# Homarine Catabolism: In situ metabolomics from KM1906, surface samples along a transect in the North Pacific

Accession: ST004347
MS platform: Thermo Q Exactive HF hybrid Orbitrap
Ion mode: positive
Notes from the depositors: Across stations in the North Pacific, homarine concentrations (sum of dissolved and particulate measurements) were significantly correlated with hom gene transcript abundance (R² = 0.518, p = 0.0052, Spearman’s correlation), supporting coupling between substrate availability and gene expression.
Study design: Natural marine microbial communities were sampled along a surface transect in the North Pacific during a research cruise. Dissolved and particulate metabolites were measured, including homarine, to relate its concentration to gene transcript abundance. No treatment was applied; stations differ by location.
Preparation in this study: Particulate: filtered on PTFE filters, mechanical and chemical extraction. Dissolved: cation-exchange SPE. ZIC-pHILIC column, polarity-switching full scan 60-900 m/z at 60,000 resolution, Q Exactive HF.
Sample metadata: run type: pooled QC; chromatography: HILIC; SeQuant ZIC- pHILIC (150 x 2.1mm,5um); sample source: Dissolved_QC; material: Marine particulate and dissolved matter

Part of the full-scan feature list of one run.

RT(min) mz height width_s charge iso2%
3.86 202.032 1.8e4 26 - -
3.88 217.061 2.3e4 55 - -
3.88 394.353 1.7e4 32 - -
3.89 438.380 1.7e4 12 - -
3.91 125.037 3.8e4 27 - -
3.91 119.061 2.3e4 44 - -
3.91 101.060 2.2e4 58 - -
3.91 304.285 2.0e4 8 - -
3.91 142.004 2.0e4 138 - -
3.91 173.129 1.8e4 30 - -
3.91 137.108 1.7e4 84 - -
3.92 182.118 2.7e4 17 - -
3.92 162.066 2.5e4 24 - -
3.92 193.095 2.0e4 24 - -
3.94 118.123 8.4e4 35 - -
3.94 93.045 3.5e4 50 - -
3.94 536.166 2.9e4 9 - -
3.94 126.044 2.5e4 40 - -
3.94 148.040 2.1e4 104 - -
3.94 227.288 2.1e4 42 - -
3.94 183.169 2.0e4 179 - -
3.96 207.090 1.9e4 28 - -
3.97 126.055 2.8e4 11 - -
3.97 68.050 2.8e4 80 - -
3.97 140.046 2.7e4 25 - -
3.97 181.015 1.9e4 11 - -
3.97 264.160 1.7e4 14 - -
3.99 318.028 4.3e4 37 - -
3.99 108.081 2.1e4 30 - -
3.99 493.328 2.0e4 79 - -
3.99 141.066 1.9e4 42 - -
3.99 460.270 1.9e4 5 - -
3.99 97.051 1.7e4 7 - -
4.00 227.284 1.9e4 27 - -
4.02 315.301 3.8e4 46 - -
4.02 230.085 1.9e4 36 - -
4.02 371.327 1.7e4 59 - -
4.03 338.057 3.8e4 16 - -
4.03 165.066 3.4e4 41 - -
4.03 126.055 2.4e4 4 - -
4.03 169.123 1.8e4 14 - -
4.03 262.238 1.7e4 27 - -
4.08 89.080 6.5e4 15 - -
4.08 383.115 2.0e4 12 - -
4.09 166.050 4.5e4 43 - -
4.09 256.059 2.1e4 60 - -
4.09 227.201 2.0e4 27 - -
4.11 162.055 4.3e4 32 - -
4.11 104.108 1.8e4 27 - -
4.11 104.037 1.7e4 15 - -
4.13 141.114 7.7e4 59 - -
4.14 122.060 1.9e4 18 - -
4.14 319.055 1.8e4 21 - -
4.14 399.251 1.7e4 13 - -
4.16 126.055 2.2e4 18 - -
4.16 460.270 2.1e4 8 - -
4.17 208.170 2.0e4 42 - -
4.19 146.081 4.2e4 36 - -
4.19 105.045 4.1e4 172 - -
4.19 115.087 2.4e4 20 - -
4.19 438.379 2.0e4 35 - -
4.22 126.075 1.8e4 77 - -
4.25 384.157 2.1e4 35 - -
4.26 416.374 1.7e4 36 - -
4.28 112.051 3.3e4 38 - -
4.30 709.516 1.8e4 75 - -
4.30 95.019 1.7e4 21 - -
4.31 159.157 1.9e4 14 - -
4.34 184.038 1.9e4 10 - -
4.34 227.201 1.8e4 16 - -
4.34 105.034 1.8e4 7 - -
4.36 135.055 2.1e4 26 - -
4.36 113.079 1.8e4 14 - -
4.39 136.051 1.9e4 26 - -
4.39 126.066 1.9e4 9 - -
4.39 394.353 1.8e4 16 - -
4.40 174.055 7.9e4 5 - -
4.40 367.094 7.2e4 7 - -
4.40 143.054 6.6e4 21 - -
4.40 200.071 6.5e4 35 - -
4.40 140.034 5.6e4 28 - -
4.40 69.045 5.0e4 8 - -
4.40 101.108 4.9e4 98 - -
4.40 147.055 2.5e4 8 - -
4.40 117.066 2.3e4 58 - -
4.40 120.102 2.2e4 13 - -
4.40 178.123 2.1e4 77 - -
4.40 382.130 2.1e4 7 - -
4.40 153.077 1.8e4 29 - -
4.40 173.129 1.8e4 12 - -
4.40 186.197 1.7e4 30 - -
4.42 405.135 3.6e4 36 - -
4.42 208.935 2.0e4 125 - -
4.42 166.975 1.8e4 51 - -
4.42 117.139 1.7e4 19 - -
4.44 147.081 1.8e4 50 - -
4.45 112.040 3.1e4 25 - -
4.47 112.062 1.0e5 29 - -
4.47 139.050 1.0e5 79 - -
4.47 170.045 2.7e4 26 - -
4.48 160.133 2.0e4 23 - -
4.48 208.181 1.8e4 73 - -
4.48 475.110 1.8e4 11 - -
4.48 482.406 1.7e4 34 - -
4.51 140.071 3.2e4 30 - -
4.54 170.154 2.0e4 41 - -
4.54 356.280 1.7e4 46 - -
4.56 172.039 5.5e4 38 - -
4.56 399.395 2.8e4 11 - -
4.56 156.991 2.8e4 69 - -
4.58 474.894 2.8e4 44 - -
4.58 186.066 2.7e4 33 - -
4.59 273.089 7.0e4 35 - -
4.59 84.058 2.8e4 59 - -
4.59 218.073 2.6e4 47 - -
4.59 196.091 2.6e4 41 - -
4.59 123.041 1.9e4 40 - -
4.59 98.051 1.9e4 7 - -
4.59 447.348 1.7e4 19 - -
4.59 112.112 1.7e4 27 - -
4.61 134.118 2.7e4 24 - -
4.61 246.134 2.0e4 4 - -
4.61 137.108 1.9e4 44 - -
4.64 98.050 2.5e4 13 - -
4.64 251.223 2.4e4 9 - -
4.64 344.076 2.1e4 95 - -
4.67 191.053 4.9e4 39 - -
4.67 187.999 3.1e4 19 - -
4.67 230.085 2.5e4 28 - -
4.67 130.109 2.1e4 19 - -
4.67 316.285 2.1e4 23 - -
4.68 181.015 1.8e4 66 - -
4.70 399.395 3.9e4 4 - -
4.70 334.311 2.1e4 85 - -
4.70 235.108 2.1e4 35 - -
4.70 227.277 1.9e4 11 - -
4.70 104.037 1.8e4 26 - -
4.71 84.058 2.3e4 18 - -
4.71 122.060 1.7e4 28 - -
4.73 258.170 2.1e4 23 - -
4.75 86.061 1.0e5 14 - -
4.75 104.108 1.9e4 46 - -
4.76 302.306 2.2e4 36 - -
4.76 150.085 2.0e4 40 - -
4.78 141.047 7.2e4 32 - -
4.78 97.042 4.3e4 28 - -
4.78 289.249 2.7e4 20 - -
4.79 136.062 8.1e4 17 - -
4.82 154.050 2.2e4 43 - -
4.84 102.059 2.1e4 25 - -
4.85 136.062 8.3e4 19 - -
4.85 278.903 1.9e4 11 - -
4.87 709.515 2.2e4 21 - -
4.88 164.054 2.5e4 31 - -
4.88 210.029 1.7e4 19 - -
4.90 273.976 2.4e4 39 - -
4.90 156.102 2.2e4 33 - -
4.90 193.095 2.1e4 13 - -
4.90 160.133 1.9e4 32 - -
4.92 316.285 1.7e4 7 - -
4.98 475.110 1.8e4 41 - -
4.98 226.211 1.7e4 11 - -
4.99 107.061 4.1e4 11 - -
4.99 106.066 3.2e4 15 - -
4.99 358.234 2.8e4 43 - -
4.99 120.081 2.5e4 9 - -
4.99 194.959 2.4e4 24 - -
4.99 134.097 1.7e4 13 - -
5.01 69.045 4.5e4 22 - -
5.01 110.072 4.3e4 12 - -
5.01 120.056 3.5e4 18 - -
5.01 97.051 2.4e4 55 - -
5.01 159.023 2.2e4 15 - -
5.01 154.050 1.7e4 19 - -
5.02 96.056 5.6e4 6 - -
5.02 196.957 2.2e4 23 - -
5.02 265.177 1.7e4 15 - -
5.04 288.113 2.4e4 63 - -
5.04 70.041 2.1e4 11 - -
5.04 151.092 1.9e4 11 - -
5.06 84.057 2.9e4 21 - -
5.06 273.254 2.3e4 62 - -
5.06 113.071 2.2e4 27 - -
5.06 469.115 2.0e4 19 - -
5.07 114.067 1.0e5 34 - -
5.07 124.112 1.9e4 35 - -
5.07 167.107 1.7e4 47 - -
5.07 129.139 1.7e4 17 - -
5.07 141.984 1.7e4 70 - -
5.09 521.359 5.1e4 35 - -
5.09 200.128 2.8e4 45 - -
5.09 304.176 1.8e4 10 - -
5.09 105.070 1.8e4 10 - -
5.10 198.113 2.4e4 10 - -
5.10 160.023 2.1e4 17 - -
5.10 261.144 1.7e4 6 - -
5.12 100.040 2.1e4 28 - -
5.12 182.118 1.7e4 58 - -
5.15 239.096 3.4e4 28 - -
5.15 117.066 2.8e4 30 - -
5.15 113.046 2.2e4 13 - -
5.15 408.369 2.0e4 9 - -
5.15 122.060 1.9e4 15 - -
5.15 126.066 1.9e4 49 - -
5.15 570.843 1.8e4 10 - -
5.15 210.029 1.7e4 8 - -
5.16 101.080 1.9e4 14 - -
5.18 77.039 3.0e4 61 - -
5.18 409.052 2.5e4 16 - -
5.18 160.097 2.1e4 58 - -
5.19 143.083 5.7e4 5 - -
5.19 183.161 2.1e4 48 - -
5.21 141.114 8.5e4 31 - -
5.21 240.143 5.7e4 49 - -
5.21 251.985 2.1e4 70 - -
5.21 456.884 2.1e4 12 - -
5.21 316.285 1.9e4 6 - -
5.21 425.267 1.9e4 32 - -
5.21 278.203 1.7e4 18 - -
5.22 178.986 4.6e4 12 - -
5.22 288.290 3.1e4 94 - -
5.22 475.298 2.3e4 17 - -
5.22 227.201 2.3e4 46 - -
5.22 208.170 2.2e4 39 - -
5.24 404.033 3.2e4 40 - -
5.24 116.053 2.7e4 63 - -
5.24 134.118 1.9e4 18 - -
5.24 463.884 1.8e4 17 - -
5.24 382.131 1.7e4 8 - -
5.25 98.985 4.3e4 42 - -
5.25 347.150 1.8e4 12 - -
5.25 133.064 1.8e4 14 - -
5.25 97.065 1.7e4 32 - -
5.27 107.071 4.0e4 39 - -
5.27 145.040 2.5e4 16 - -
5.27 217.061 2.5e4 16 - -
5.27 193.134 2.3e4 111 - -
5.27 385.976 2.3e4 20 - -
5.27 142.004 2.0e4 34 - -
5.27 104.037 1.7e4 23 - -
5.27 227.278 1.7e4 17 - -
5.29 131.043 7.5e4 28 - -
5.29 256.166 3.3e4 20 - -
5.29 212.212 2.7e4 32 - -
5.29 168.158 2.2e4 88 - -
5.30 80.050 7.5e4 7 - -
5.30 105.045 3.2e4 14 - -
5.30 123.941 2.5e4 26 - -
5.30 114.105 2.2e4 23 - -
5.30 199.049 2.2e4 18 - -
5.30 128.107 2.1e4 115 - -
5.30 366.373 2.0e4 15 - -
5.32 450.185 2.6e4 28 - -
5.32 234.134 2.3e4 34 - -
5.32 149.129 2.0e4 17 - -
5.32 432.239 1.8e4 18 - -
5.33 132.066 5.6e4 27 - -
5.33 98.091 4.8e4 7 - -
5.33 416.374 2.0e4 51 - -
5.35 424.264 5.4e4 45 - -
5.35 262.172 3.8e4 29 - -
5.35 262.144 3.1e4 25 - -
5.35 355.369 2.7e4 70 - -
5.35 141.162 2.6e4 7 - -
5.35 625.159 2.3e4 24 - -
5.35 213.094 2.1e4 23 - -
5.35 158.081 2.1e4 15 - -
5.35 340.349 2.0e4 23 - -
5.35 494.030 1.9e4 21 - -
5.36 343.296 6.9e4 150 - -
5.36 300.998 6.0e4 36 - -
5.36 199.054 2.6e4 25 - -
5.36 218.212 2.1e4 7 - -
5.36 145.986 1.9e4 13 - -
5.36 246.243 1.9e4 10 - -
5.38 257.153 9.6e4 28 - -
5.38 192.945 7.1e4 40 - -
5.38 290.269 5.1e4 254 - -
5.38 277.922 4.9e4 38 - -
5.38 319.055 4.7e4 51 - -
5.38 420.332 4.4e4 95 - -
5.38 394.353 2.2e4 21 - -
5.39 98.091 6.2e4 5 - -
5.39 141.510 3.4e4 11 - -
5.39 475.298 2.3e4 8 - -
5.39 125.082 2.0e4 12 - -
5.39 409.052 1.7e4 9 - -
5.41 216.021 6.8e4 30 - -
5.41 148.994 5.5e4 30 - -
5.41 332.186 2.7e4 36 - -
5.41 200.129 2.5e4 12 - -
5.41 276.157 2.2e4 7 - -
5.42 288.014 3.5e4 60 - -
5.42 91.124 3.4e4 30 - -
5.42 427.109 3.2e4 39 - -
5.42 417.050 2.8e4 19 - -
5.42 198.128 2.7e4 23 - -
5.42 187.051 2.5e4 19 - -
5.42 165.139 2.5e4 8 - -
5.42 147.081 1.9e4 31 - -
5.44 358.202 6.6e4 140 - -
5.44 312.230 5.2e4 21 - -
5.44 399.110 4.2e4 26 - -
5.44 680.481 3.0e4 34 - -
5.44 227.276 2.8e4 9 - -
5.44 388.212 2.6e4 17 - -
5.44 343.154 2.1e4 38 - -
5.46 161.096 5.9e4 89 - -
5.46 286.118 5.7e4 95 - -
5.46 166.087 2.9e4 30 - -
5.46 385.976 2.8e4 6 - -
5.46 191.164 2.6e4 4 - -
5.46 314.147 2.3e4 78 - -
5.46 250.051 2.1e4 9 - -
5.46 344.077 2.0e4 6 - -
5.47 84.058 2.4e4 32 - -
5.49 473.113 2.7e4 40 - -
5.49 460.270 2.2e4 29 - -
5.50 135.097 8.1e4 9 - -
5.50 128.071 4.0e4 34 - -
5.50 357.099 3.3e4 47 - -
5.50 185.165 3.2e4 27 - -
5.50 126.128 2.9e4 6 - -
5.50 88.051 2.7e4 8 - -
5.50 144.087 2.7e4 27 - -
5.50 360.181 2.4e4 29 - -
5.53 98.091 9.0e4 8 - -
5.53 358.234 2.4e4 11 - -
5.53 123.941 1.8e4 5 - -
5.55 225.135 3.5e4 6 - -
5.56 81.045 1.0e5 279 - -
5.56 182.109 3.9e4 7 - -
5.56 199.170 3.0e4 55 - -
5.58 166.080 8.4e4 34 - -
5.58 90.092 7.7e4 25 - -
5.58 134.091 5.8e4 17 - -
5.58 180.096 4.0e4 18 - -
5.58 195.123 3.4e4 30 - -
5.58 413.052 2.8e4 37 - -
5.58 193.134 2.2e4 14 - -
5.58 297.041 2.2e4 6 - -
5.59 141.510 5.3e4 19 - -
5.59 216.095 4.8e4 93 - -
5.59 91.042 4.5e4 42 - -
5.59 226.160 4.4e4 13 - -
5.59 186.953 2.8e4 64 - -
5.62 187.127 3.1e4 73 - -
5.64 80.050 7.3e4 19 - -
5.64 69.045 4.2e4 12 - -
5.64 140.986 2.8e4 22 - -
5.65 143.081 6.8e4 34 - -
5.65 96.077 3.4e4 28 - -
5.65 120.056 3.3e4 12 - -
5.65 313.176 3.0e4 51 - -
5.65 133.106 3.0e4 14 - -
5.65 133.134 2.9e4 7 - -
5.65 85.052 2.5e4 5 - -
5.65 129.103 2.3e4 15 - -
5.67 135.097 1.0e5 18 - -
5.67 98.091 1.0e5 18 - -
5.67 200.133 4.6e4 31 - -
5.67 709.516 2.9e4 16 - -
5.67 151.097 2.9e4 23 - -
5.68 112.062 8.9e4 14 - -
5.68 140.640 4.4e4 34 - -
5.68 105.045 4.0e4 11 - -
5.68 208.128 3.9e4 72 - -
5.68 84.058 3.1e4 5 - -
5.68 388.212 2.9e4 34 - -
5.68 151.092 2.7e4 38 - -
5.68 198.128 2.7e4 32 - -
5.70 119.061 6.2e4 32 - -
5.70 210.197 6.1e4 240 - -
5.70 162.055 6.1e4 40 - -
5.70 84.057 3.1e4 22 - -
5.70 78.035 3.0e4 30 - -
5.70 474.894 2.9e4 9 - -
5.70 126.066 2.4e4 19 - -
5.70 68.050 2.2e4 5 - -
5.70 126.128 1.9e4 5 - -
5.71 117.111 3.1e4 39 - -
5.71 273.254 3.0e4 20 - -
5.73 227.272 4.1e4 41 - -
5.73 107.061 3.9e4 18 - -
5.73 286.213 3.8e4 8 - -
5.73 680.482 2.8e4 10 - -
5.73 536.167 2.7e4 43 - -
5.73 73.066 2.7e4 7 - -
5.73 113.079 2.6e4 22 - -
5.73 136.062 2.0e4 11 - -
5.74 144.084 9.8e4 28 - -
5.74 105.045 4.1e4 10 - -
5.74 140.987 2.7e4 6 - -
5.74 148.112 2.4e4 6 - -
5.76 220.134 5.7e4 362 - -
5.76 202.180 3.3e4 31 - -
5.76 219.048 2.6e4 7 - -
5.76 124.058 2.1e4 6 - -
5.76 123.989 1.9e4 7 - -
5.78 97.077 9.2e4 72 - -
